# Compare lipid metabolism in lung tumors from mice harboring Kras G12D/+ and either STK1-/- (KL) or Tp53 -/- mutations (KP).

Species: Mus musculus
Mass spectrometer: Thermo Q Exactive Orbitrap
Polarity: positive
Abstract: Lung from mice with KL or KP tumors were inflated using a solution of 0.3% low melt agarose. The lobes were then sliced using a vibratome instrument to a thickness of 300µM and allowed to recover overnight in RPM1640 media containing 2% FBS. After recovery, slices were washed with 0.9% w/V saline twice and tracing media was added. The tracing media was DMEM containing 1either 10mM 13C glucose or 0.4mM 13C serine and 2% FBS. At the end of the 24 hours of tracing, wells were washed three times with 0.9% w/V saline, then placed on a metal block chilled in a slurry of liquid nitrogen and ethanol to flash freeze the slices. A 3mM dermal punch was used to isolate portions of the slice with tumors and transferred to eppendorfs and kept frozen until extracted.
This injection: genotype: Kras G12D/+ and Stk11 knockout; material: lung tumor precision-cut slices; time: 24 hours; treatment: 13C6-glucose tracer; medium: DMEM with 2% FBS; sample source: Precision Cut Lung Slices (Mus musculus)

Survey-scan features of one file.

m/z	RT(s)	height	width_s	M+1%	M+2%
935.828	953	9.0e5	17	-	-
887.820	954	2.4e6	17	-	-
928.744	954	1.8e6	24	-	-
882.745	954	1.6e6	17	-	-
881.799	954	1.5e6	13	-	-
889.826	954	1.5e6	18	-	-
1454.002	954	9.2e5	10	-	-
941.868	955	9.6e5	19	-	-
1000.814	955	1.1e6	16	-	-
939.775	956	9.5e5	18	-	-
824.655	957	3.7e6	8	68	22
941.827	957	8.9e5	15	-	-
876.801	957	6.5e6	21	-	-
958.852	957	2.3e6	28	-	-
936.788	958	1.0e6	27	43	-
940.865	958	9.6e5	31	-	-
847.678	959	1.6e6	13	72	-
933.840	960	1.4e6	29	53	-
963.775	960	1.1e6	7	-	-
934.782	960	4.6e6	28	-	-
981.848	960	3.5e6	29	-	-
935.785	962	2.8e6	27	-	-
982.851	963	1.4e6	26	-	-
721.653	963	9.6e5	9	-	-
899.710	963	9.3e5	10	68	-
939.860	963	8.7e5	21	-	-
886.726	964	1.3e6	12	-	-
980.845	964	6.3e6	29	-	-
793.612	964	9.0e5	8	59	-
720.649	965	2.0e6	10	-	-
981.788	965	2.0e6	20	-	-
947.708	966	2.4e6	21	-	-
768.707	966	1.1e6	11	-	-
857.768	966	9.3e5	12	37	-
896.758	966	3.7e6	15	33	-
982.791	967	1.4e6	25	-	-
948.747	967	1.2e6	25	-	-
950.755	967	1.1e6	28	-	-
984.798	967	9.3e5	24	-	-
945.762	968	2.2e6	24	-	-
728.633	968	2.0e6	6	56	-
666.675	968	1.9e6	6	-	-
854.759	968	5.1e6	20	65	20
948.712	968	1.7e6	21	42	-
869.700	968	9.9e5	9	-	-
836.807	968	9.1e5	31	-	-
868.835	969	1.6e6	15	-	-
858.744	969	1.5e6	19	-	-
744.592	970	5.7e6	8	53	14
727.565	970	5.2e6	8	58	-
699.595	970	1.7e6	7	54	-
871.847	970	1.6e6	16	78	-
869.838	970	1.3e6	18	-	-
874.857	970	1.3e6	15	-	-
579.516	970	1.0e6	20	-	-
749.547	970	8.8e5	7	43	-
858.805	971	3.1e6	15	-	-
860.810	971	5.3e6	17	-	-
966.754	971	9.3e5	12	74	-
864.823	972	4.9e6	17	-	-
947.746	972	1.9e6	28	-	-
994.329	972	9.9e5	7	66	77
865.826	972	5.7e6	18	49	50
877.866	972	1.1e6	16	60	56
859.807	973	7.3e6	16	-	-
857.799	973	5.2e6	17	-	-
873.694	973	5.1e6	15	-	-
578.513	973	2.4e6	20	-	-
870.843	973	9.0e5	15	-	-
861.813	973	8.9e6	18	71	104
890.671	973	9.1e5	13	37	-
856.735	974	9.3e6	19	57	-
931.772	974	6.9e6	28	-	-
853.726	974	4.9e6	18	-	-
873.853	974	1.7e6	17	-	-
875.860	974	1.7e6	16	51	-
874.697	974	3.0e6	15	32	-
554.513	974	1.4e6	16	35	-
889.668	975	1.3e6	15	-	-
575.503	977	1.9e6	24	47	-
915.860	977	1.3e6	32	-	-
1032.895	977	9.4e5	25	-	-
660.665	978	8.5e6	7	51	19
810.754	978	1.5e6	15	-	-
930.782	978	1.5e6	15	-	-
885.810	978	9.7e5	35	-	-
932.775	979	4.4e6	30	46	-
928.776	980	6.0e6	18	72	-
570.524	980	5.2e6	7	44	12
830.723	980	2.9e6	14	56	16
914.856	980	1.3e6	32	-	-
1006.862	980	1.2e6	34	71	-
636.665	980	7.8e6	8	-	-
553.498	981	2.5e6	7	32	10
637.668	982	4.0e6	7	41	12
1042.786	982	1.2e6	10	87	-
954.755	982	1.1e6	15	-	-
962.836	983	1.0e6	14	65	-
917.868	983	1.0e6	32	-	-
908.837	983	6.3e6	43	36	-
958.822	983	4.4e6	19	70	-
934.820	983	1.5e6	23	-	-
1014.703	983	1.1e6	12	47	-
997.725	984	5.6e6	14	-	-
875.730	984	1.4e6	11	-	-
1013.699	985	1.6e6	13	-	-
960.829	985	1.5e6	17	-	-
923.709	985	5.0e6	25	-	-
998.729	985	3.9e6	12	38	-
939.683	985	1.6e6	25	-	-
925.716	985	1.4e6	13	-	-
874.726	987	2.2e6	14	-	-
589.516	987	1.1e6	7	55	-
712.602	988	1.3e6	24	53	-
940.687	988	1.0e6	17	-	-
913.834	989	1.9e6	19	-	-
963.684	990	9.2e5	13	-	-
849.694	990	5.9e6	17	-	-
961.832	990	1.6e6	20	-	-
915.840	990	1.2e6	16	34	33
914.837	990	9.7e5	15	-	-
947.709	991	3.3e6	12	73	26
865.668	991	1.5e6	15	54	-
596.540	991	2.1e6	7	42	-
684.613	991	1.4e6	15	-	-
915.774	991	1.2e6	27	73	-
579.514	991	8.6e5	7	-	-
850.697	993	3.8e6	18	28	-
922.725	993	1.5e6	17	-	-
908.758	993	9.5e5	13	-	-
874.750	993	9.0e5	12	-	-
956.767	993	1.5e6	22	57	-
919.716	993	1.0e6	6	-	-
601.519	994	2.3e6	13	37	-
982.822	994	9.2e5	18	-	-
806.723	995	7.3e6	21	49	-
906.752	995	5.4e6	23	-	-
953.757	995	1.4e6	10	-	-
1001.826	995	1.1e6	44	37	-
910.814	995	6.8e6	23	-	-
1128.316	995	3.1e6	7	97	92
998.818	995	1.3e6	32	-	-
523.472	995	1.1e6	14	-	-
863.746	996	1.9e6	24	-	-
956.846	997	8.7e6	97	-	-
950.808	997	4.5e6	19	-	-
904.745	997	2.7e6	23	-	-
907.754	997	2.4e6	17	-	-
1132.314	997	1.3e6	7	49	-
564.543	997	1.1e6	18	-	-
808.729	998	1.2e6	23	21	-
960.799	998	1.0e6	31	-	-
924.748	998	9.7e5	19	44	-
529.498	998	5.9e6	6	39	10
546.524	998	4.9e6	7	45	11
860.797	998	4.4e6	24	-	-
903.743	998	4.2e6	25	-	-
773.662	998	2.4e6	13	55	-
926.756	998	1.7e6	24	-	-
999.821	998	1.1e6	20	-	-
957.849	999	4.9e6	77	-	-
913.761	999	2.9e6	25	71	-
841.765	999	1.6e6	20	-	-
957.789	999	1.3e6	29	67	-
892.784	999	8.7e5	28	-	-
973.804	1000	9.6e6	18	42	-
563.540	1000	2.2e6	24	-	-
923.747	1000	1.5e6	24	-	-
537.524	1000	2.4e6	21	47	-
977.756	1000	1.5e6	16	-	-
864.749	1000	1.2e6	22	-	-
911.817	1001	5.8e6	26	52	-
861.800	1001	4.9e6	19	54	15
809.490	1001	4.7e6	8	37	-
900.743	1001	3.0e6	14	-	-
842.767	1001	8.8e5	21	46	-
866.807	1001	1.7e6	23	-	-
891.780	1002	1.4e6	27	-	-
867.811	1003	9.6e6	22	-	-
973.725	1003	6.9e6	25	-	-
748.687	1003	2.8e6	21	-	-
787.654	1003	1.3e6	8	-	-
978.758	1003	1.2e6	10	-	-
713.639	1003	1.0e6	15	-	-
864.801	1004	7.7e6	23	54	-
907.773	1004	6.8e6	41	52	-
910.782	1004	5.1e6	41	60	25
918.829	1004	1.4e6	24	-	-
975.811	1004	7.3e6	16	42	15
927.760	1005	1.1e6	18	34	-
974.728	1006	4.5e6	24	39	12
868.815	1006	5.0e6	24	35	-
680.691	1007	2.8e6	8	51	28
917.827	1007	2.3e6	22	-	-
710.629	1008	1.3e6	12	-	-
815.700	1008	1.7e6	2	65	-
813.686	1008	1.4e6	2	68	-
863.691	1009	5.7e6	13	67	24
857.742	1009	1.9e6	27	36	-
885.673	1009	1.2e6	13	-	-
989.698	1010	1.8e6	23	71	-
909.778	1010	1.2e6	31	-	-
572.540	1011	3.2e6	9	39	-
555.513	1011	2.0e6	8	40	-
914.816	1011	1.9e6	30	-	-
954.791	1011	4.6e6	19	74	-
930.755	1011	3.5e6	14	61	-
986.853	1011	1.1e6	20	78	-
751.636	1011	9.8e5	17	60	-
675.605	1011	9.0e5	18	50	-
856.739	1012	3.4e6	26	-	-
842.804	1012	1.3e6	17	31	-
916.686	1013	1.1e6	24	-	-
956.797	1014	1.3e6	16	-	-
932.806	1014	6.3e6	21	72	-
505.498	1014	2.4e6	8	37	-
522.524	1015	3.7e6	8	43	8
660.614	1015	9.0e5	27	-	-
881.778	1015	2.7e6	21	35	-
841.802	1015	2.4e6	15	-	-
901.718	1015	1.3e6	23	-	-
988.927	1015	9.0e5	44	-	-
1018.785	1016	5.5e6	13	80	29
897.764	1016	4.3e6	26	-	-
880.775	1017	4.4e6	19	-	-
647.573	1017	1.1e6	18	60	-
899.710	1018	7.0e6	26	-	-
1003.852	1018	2.3e6	59	-	-
938.817	1018	1.8e6	22	-	-
915.820	1018	1.3e6	31	-	-
831.762	1018	1.1e6	15	28	-
928.814	1020	9.2e6	39	-	-
915.683	1020	1.7e6	24	-	-
880.743	1020	2.4e6	20	41	-
888.833	1020	1.1e6	19	-	-
763.655	1020	9.1e5	11	-	-
900.713	1021	4.0e6	26	-	-
883.754	1021	3.3e6	24	28	-
982.862	1021	1.8e6	48	71	-
941.827	1021	1.8e6	21	70	-
830.760	1021	1.8e6	20	-	-
1005.858	1021	1.7e6	52	-	-
889.836	1021	1.6e6	20	50	-
885.824	1021	1.4e6	14	82	-
898.726	1021	1.3e6	19	-	-
881.808	1021	1.2e6	23	-	-
1026.849	1021	9.4e5	20	-	-
647.503	1021	9.2e5	21	47	-
939.820	1022	1.1e6	21	-	-
940.687	1022	9.5e5	13	35	-
722.665	1023	1.4e6	10	46	-
1004.855	1023	1.2e6	27	-	-
891.842	1023	1.1e6	18	41	-
939.683	1023	1.4e6	15	-	-
923.709	1024	6.2e6	15	59	-
835.794	1024	6.1e6	24	28	-
879.741	1024	4.3e6	19	-	-
839.747	1024	8.7e5	21	-	-
882.751	1024	5.5e6	23	-	-
876.713	1024	3.2e6	46	-	-
887.830	1024	1.6e6	17	-	-
561.524	1026	1.4e6	23	-	-
883.814	1026	1.0e6	22	-	-
736.645	1026	1.4e6	11	-	-
958.791	1026	9.8e5	22	-	-
838.803	1026	8.9e5	27	-	-
719.653	1027	4.0e6	19	-	-
548.540	1027	2.9e6	8	38	12
531.513	1027	1.5e6	7	35	-
840.783	1027	1.4e6	20	-	-
739.655	1028	2.3e6	10	51	-
836.770	1028	1.8e6	27	74	34
837.800	1029	2.1e6	25	-	-
720.656	1029	1.2e6	17	22	-
824.712	1029	1.1e6	13	-	-
718.649	1029	7.8e6	19	-	-
906.754	1029	5.6e6	29	-	-
832.739	1030	5.8e6	30	60	20
801.685	1030	1.2e6	14	28	-
599.503	1030	9.5e5	14	-	-
904.775	1030	6.3e6	24	62	-
839.780	1030	2.5e6	21	-	-
813.685	1030	1.4e6	3	-	-
577.519	1030	1.1e6	23	-	-
761.589	1030	9.4e5	23	-	-
799.678	1031	7.5e6	26	-	-
1010.903	1031	1.1e6	39	-	-
1008.895	1033	3.6e6	43	71	-
906.781	1033	1.3e6	23	-	-
688.602	1033	5.9e6	14	50	15
907.756	1033	3.3e6	28	36	13
549.487	1033	1.7e6	19	47	-
815.652	1033	1.5e6	16	63	-
521.456	1033	1.3e6	26	46	-
800.681	1034	3.5e6	27	-	-
824.734	1034	1.3e6	11	58	-
820.729	1034	9.5e5	7	-	-
898.749	1035	2.0e6	13	-	-
523.472	1035	1.9e6	23	-	-
818.723	1036	4.9e6	18	-	-
911.763	1036	8.9e5	10	-	-
889.668	1037	4.1e6	15	62	-
819.726	1038	2.4e6	19	-	-
977.827	1039	4.6e6	24	41	32
974.817	1039	3.6e6	26	-	-
875.710	1039	5.0e6	47	-	-
965.698	1039	3.3e6	16	55	24
913.796	1039	1.7e6	19	-	-
910.761	1039	1.3e6	13	-	-
975.785	1040	1.0e6	13	37	-
901.716	1040	1.4e6	16	-	-
899.751	1040	1.1e6	13	-	-
975.820	1041	2.5e6	28	-	-
915.684	1041	1.6e6	16	-	-
974.781	1041	1.3e6	15	-	-
986.792	1041	1.3e6	16	-	-
722.665	1042	1.3e6	8	54	-
765.671	1045	1.5e6	13	-	-
900.713	1045	3.8e6	17	-	-
916.687	1045	1.1e6	15	-	-
981.858	1047	2.9e6	52	-	-
1424.391	1047	1.9e6	12	-	-
891.820	1047	1.9e6	25	-	-
932.768	1047	1.9e6	57	57	-
929.758	1047	1.6e6	23	-	-
960.894	1047	1.5e6	30	82	-
857.742	1047	1.4e6	14	-	-
986.901	1047	1.3e6	32	-	-
957.770	1047	1.1e6	17	-	-
762.660	1047	1.1e6	10	68	-
998.817	1048	1.8e6	21	74	47
1001.826	1048	1.3e6	20	-	-
997.794	1048	9.4e5	25	-	-
978.849	1049	5.5e6	52	-	-
996.792	1049	3.5e6	26	-	-
937.832	1049	2.1e6	20	-	-
1428.389	1050	1.6e6	13	59	-
956.769	1050	2.2e6	22	-	-
889.822	1050	1.0e6	19	-	-
935.825	1051	3.9e6	19	41	-
938.835	1051	1.3e6	17	55	-
884.842	1051	1.2e6	10	-	-
933.849	1051	3.9e6	26	-	-
1425.392	1051	2.5e6	12	106	94
999.740	1051	1.2e6	25	63	-
934.822	1053	6.1e6	20	-	-
887.816	1053	4.8e6	20	54	-
1002.849	1053	3.3e6	57	-	-
933.790	1053	1.8e6	20	-	-
936.798	1053	8.9e5	20	-	-
886.813	1054	3.4e6	20	-	-
890.817	1054	2.8e6	25	-	-
934.853	1054	1.2e6	22	-	-
984.895	1054	4.5e6	44	-	-
893.827	1054	2.4e6	26	76	-
908.837	1054	1.3e6	18	-	-
907.774	1054	1.2e6	17	-	-
953.756	1055	1.8e6	18	73	24
889.762	1056	1.9e6	20	-	-
782.723	1056	1.1e6	16	59	19
985.898	1056	3.1e6	49	-	-
867.780	1056	1.4e6	18	-	-
697.668	1056	9.6e5	13	31	-
563.540	1057	1.3e6	20	-	-
1648.447	1057	9.9e5	19	97	-
959.825	1057	1.2e6	16	38	55
908.774	1057	8.9e5	17	-	-
858.755	1059	1.0e6	21	-	-
856.775	1059	1.7e6	14	73	-
890.765	1059	1.1e6	20	-	-
926.729	1060	5.8e6	13	-	-
930.791	1060	3.7e6	12	69	28
846.745	1060	2.8e6	12	26	-
900.802	1060	2.4e6	13	-	-
971.782	1060	1.8e6	11	-	-
958.822	1060	1.6e6	16	-	-
934.791	1060	1.2e6	20	-	-
891.684	1060	1.2e6	49	65	-
696.665	1060	1.5e6	16	-	-
950.781	1060	9.5e5	10	65	-
925.725	1061	8.8e6	13	-	-
941.699	1062	2.7e6	15	67	23
668.634	1062	1.4e6	11	50	-
825.694	1062	1.4e6	10	-	-
927.732	1063	1.9e6	13	-	-
962.791	1063	1.3e6	14	71	-
673.589	1063	9.3e5	13	52	12
849.694	1064	1.7e6	11	58	20
973.725	1064	1.5e6	11	74	33
758.571	1072	1.5e6	13	45	-
706.539	1072	1.2e6	13	43	10
734.571	1072	4.0e6	12	40	9
813.686	1072	2.2e6	5	45	-
815.701	1072	1.7e6	9	55	16
760.587	1072	1.6e6	12	45	14
782.571	1072	1.1e6	13	-	-
812.545	1079	6.8e6	15	49	18
790.560	1079	4.9e6	16	46	12
836.545	1079	4.9e6	15	52	-
788.545	1079	3.1e6	16	47	-
762.529	1079	1.9e6	16	42	9
810.528	1079	1.0e6	15	46	-
784.514	1080	1.6e6	15	43	-
834.527	1080	1.3e6	17	49	-
808.514	1080	1.2e6	15	45	-
840.576	1080	1.2e6	16	53	-
732.555	1085	4.2e6	2	43	-
706.539	1085	3.1e6	2	39	8
703.576	1085	1.4e6	2	40	-
